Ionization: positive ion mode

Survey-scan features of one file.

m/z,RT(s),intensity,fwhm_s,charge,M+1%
258.884,1109,4.6e1,3,-,-
146.931,1109,1.7e1,9,-,-
111.967,1110,2.1e1,4,-,-
100.930,1110,1.4e1,8,-,-
117.936,1111,3.0e1,6,-,-
143.960,1111,3.4e1,7,-,-
142.964,1112,3.3e1,4,-,-
186.955,1112,4.6e1,19,-,-
112.957,1113,1.5e1,3,-,-
414.738,1113,1.6e1,3,-,-
111.971,1113,1.2e1,4,-,-
235.871,1114,1.2e1,6,-,-
246.866,1114,2.4e1,5,-,-
338.841,1115,2.2e1,8,-,-
130.965,1115,6.0e1,11,-,-
146.940,1118,1.7e1,4,-,-
143.957,1119,3.8e1,17,-,-
107.949,1119,1.5e1,8,-,-
143.954,1120,2.9e1,5,-,-
142.961,1120,2.9e1,5,-,-
118.943,1122,3.9e1,6,1,10
146.935,1122,1.4e1,3,-,-
139.962,1123,2.8e1,9,-,-
246.863,1123,1.9e1,4,-,-
100.933,1123,1.3e1,9,-,-
263.862,1123,1.4e1,5,-,-
338.842,1124,1.4e1,4,-,-
130.963,1125,4.8e1,7,-,-
128.949,1125,5.0e1,34,-,-
159.964,1126,1.7e1,5,-,-
159.959,1126,2.2e1,8,-,-
130.965,1127,4.3e1,20,-,-
111.969,1127,1.2e1,4,-,-
107.945,1128,1.2e1,5,-,-
107.952,1128,1.6e1,9,-,-
114.964,1128,1.4e1,4,-,-
128.952,1129,5.1e1,7,-,-
258.880,1129,3.0e1,5,-,-
146.933,1129,2.1e1,5,-,-
193.919,1130,1.9e1,5,-,-
163.941,1130,1.7e1,4,-,-
338.830,1130,1.5e1,4,-,-
414.735,1131,1.2e1,6,-,-
118.942,1132,3.8e1,10,-,-
143.958,1132,3.4e1,3,-,-
142.956,1133,2.3e1,5,-,-
143.956,1134,3.6e1,23,-,-
163.941,1134,1.7e1,3,-,-
117.934,1136,3.9e1,17,-,-
100.935,1138,1.5e1,4,-,-
262.850,1138,1.2e1,3,-,-
142.963,1140,2.6e1,8,-,-
135.946,1140,2.6e1,6,-,-
146.933,1140,2.2e1,3,-,-
107.949,1141,2.0e1,10,-,-
100.930,1142,1.9e1,6,-,-
142.960,1144,1.8e1,4,-,-
263.860,1144,1.3e1,6,-,-
186.954,1144,3.1e1,4,-,-
145.927,1145,4.9e1,5,-,-
258.887,1146,1.9e1,6,-,-
263.865,1146,1.5e1,5,-,-
118.939,1147,3.7e1,14,-,-
146.940,1147,1.4e1,8,-,-
158.957,1149,6.1e1,7,-,-
159.962,1149,1.4e1,5,-,-
130.964,1149,3.8e1,5,-,-
246.860,1152,1.3e1,3,-,-
107.948,1152,1.3e1,4,-,-
145.928,1153,4.2e1,10,-,-
130.966,1155,4.1e1,12,-,-
112.957,1156,1.3e1,4,-,-
128.948,1157,4.3e1,8,1,12
186.953,1157,3.2e1,12,-,-
135.944,1159,3.0e1,10,-,-
139.967,1161,1.5e1,5,-,-
145.932,1162,5.0e1,8,-,-
146.938,1163,1.6e1,6,-,-
159.967,1163,1.3e1,4,-,-
145.929,1165,4.0e1,5,-,-
